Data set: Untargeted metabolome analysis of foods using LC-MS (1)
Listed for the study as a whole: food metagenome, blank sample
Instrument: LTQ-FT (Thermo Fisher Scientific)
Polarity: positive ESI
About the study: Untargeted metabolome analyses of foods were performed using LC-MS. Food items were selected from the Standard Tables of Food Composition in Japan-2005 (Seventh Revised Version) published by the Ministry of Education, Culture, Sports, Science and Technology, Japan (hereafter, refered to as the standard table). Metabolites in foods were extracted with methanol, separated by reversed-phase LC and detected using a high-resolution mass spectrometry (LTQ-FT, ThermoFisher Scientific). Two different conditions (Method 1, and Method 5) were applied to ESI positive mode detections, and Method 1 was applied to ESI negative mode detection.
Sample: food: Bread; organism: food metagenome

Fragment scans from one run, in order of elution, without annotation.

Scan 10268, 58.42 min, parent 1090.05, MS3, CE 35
1057.3260 = 100 | 1054.5659 = 21 | 986.6357 = 76 | 885.5071 = 16

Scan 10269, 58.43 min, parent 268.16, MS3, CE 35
252.1662 = 4 | 212.1154 = 100

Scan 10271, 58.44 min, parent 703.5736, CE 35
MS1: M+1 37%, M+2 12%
686.0126 = 7 | 685.3110 = 100 | 667.1946 = 84 | 649.2040 = 5 | 589.5556 = 13 | 541.1481 = 25 | 523.4301 = 6 | 505.4539 = 5 | 439.4317 = 14 | 435.1718 = 5 | 387.2243 = 8

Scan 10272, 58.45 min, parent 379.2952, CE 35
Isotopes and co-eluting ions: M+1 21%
362.4689 = 4 | 361.3074 = 100

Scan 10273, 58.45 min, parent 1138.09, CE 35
1124.4216 = 5 | 1113.2036 = 4 | 1111.7244 = 34 | 1107.0052 = 24 | 1103.5919 = 5 | 1093.1213 = 3 | 1089.8276 = 46 | 1085.7654 = 8 | 1083.9587 = 7 | 1083.1095 = 9 | 1078.4158 = 4 | 1062.5164 = 4 | 1061.6313 = 100 | 1054.6885 = 24 | 1050.0527 = 6 | 1045.6912 = 6 | 1033.2391 = 46 | 1009.0690 = 55 | 980.5236 = 3 | 814.9419 = 4

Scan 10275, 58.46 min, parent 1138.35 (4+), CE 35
1999.0725 = 22 | 1994.3269 = 22 | 1992.5309 = 36 | 1988.4241 = 13 | 1987.0150 = 25 | 1983.7611 = 54 | 1945.1669 = 12 | 1453.1990 = 19 | 1415.5533 = 32 | 1414.7963 = 37 | 1345.4121 = 100 | 1344.7015 = 38 | 1307.3964 = 78 | 1306.7100 = 20 | 1111.8608 = 19 | 1107.0121 = 12 | 1089.9404 = 56 | 1083.6007 = 13 | 1061.6659 = 53 | 1054.9568 = 31 | 1033.0535 = 14 | 1009.2798 = 49

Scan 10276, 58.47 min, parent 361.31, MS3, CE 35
344.3989 = 100 | 343.2733 = 9 | 326.2246 = 3 | 290.2114 = 34 | 273.2608 = 12 | 255.3206 = 4 | 245.2306 = 7

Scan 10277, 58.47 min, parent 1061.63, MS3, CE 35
1033.1924 = 100 | 1025.9797 = 32 | 638.1387 = 13 | 492.6741 = 15

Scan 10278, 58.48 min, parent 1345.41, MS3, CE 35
1311.5728 = 100 | 1307.2159 = 89 | 1274.6353 = 24 | 1273.9802 = 43 | 1269.8469 = 16 | 1268.8090 = 34 | 1267.9196 = 34 | 1258.9739 = 34 | 1254.6377 = 16 | 1243.2959 = 29 | 1241.0778 = 68 | 1231.5778 = 41 | 1226.6123 = 18 | 1205.5300 = 19 | 1181.8726 = 25 | 1139.6941 = 18 | 1087.6907 = 21 | 1083.7826 = 24 | 997.6522 = 33 | 965.4202 = 37 | 507.4990 = 21 | 386.1508 = 14

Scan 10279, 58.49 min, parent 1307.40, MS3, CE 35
1274.1803 = 100 | 1268.2212 = 7 | 1255.5903 = 11 | 1241.3987 = 10 | 1240.7666 = 51 | 1239.7632 = 6 | 1231.8983 = 16 | 1219.2102 = 27 | 1185.6516 = 27 | 1146.3391 = 15 | 1041.3951 = 19 | 1024.1829 = 27 | 1000.0229 = 4 | 789.4077 = 3

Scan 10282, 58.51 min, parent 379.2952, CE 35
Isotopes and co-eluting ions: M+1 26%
362.4138 = 4 | 361.3171 = 100 | 344.3792 = 3

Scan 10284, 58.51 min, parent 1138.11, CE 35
1124.5295 = 6 | 1120.4897 = 12 | 1111.6317 = 34 | 1106.9084 = 21 | 1104.8325 = 9 | 1102.7566 = 7 | 1100.2260 = 5 | 1090.6699 = 4 | 1089.9196 = 71 | 1071.2161 = 6 | 1062.6576 = 3 | 1061.6250 = 100 | 1057.4730 = 4 | 1054.5720 = 48 | 1049.7129 = 7 | 1045.8423 = 6 | 1033.2365 = 57 | 1009.1143 = 44 | 980.5891 = 4 | 965.6458 = 4 | 955.6082 = 5 | 894.0941 = 8
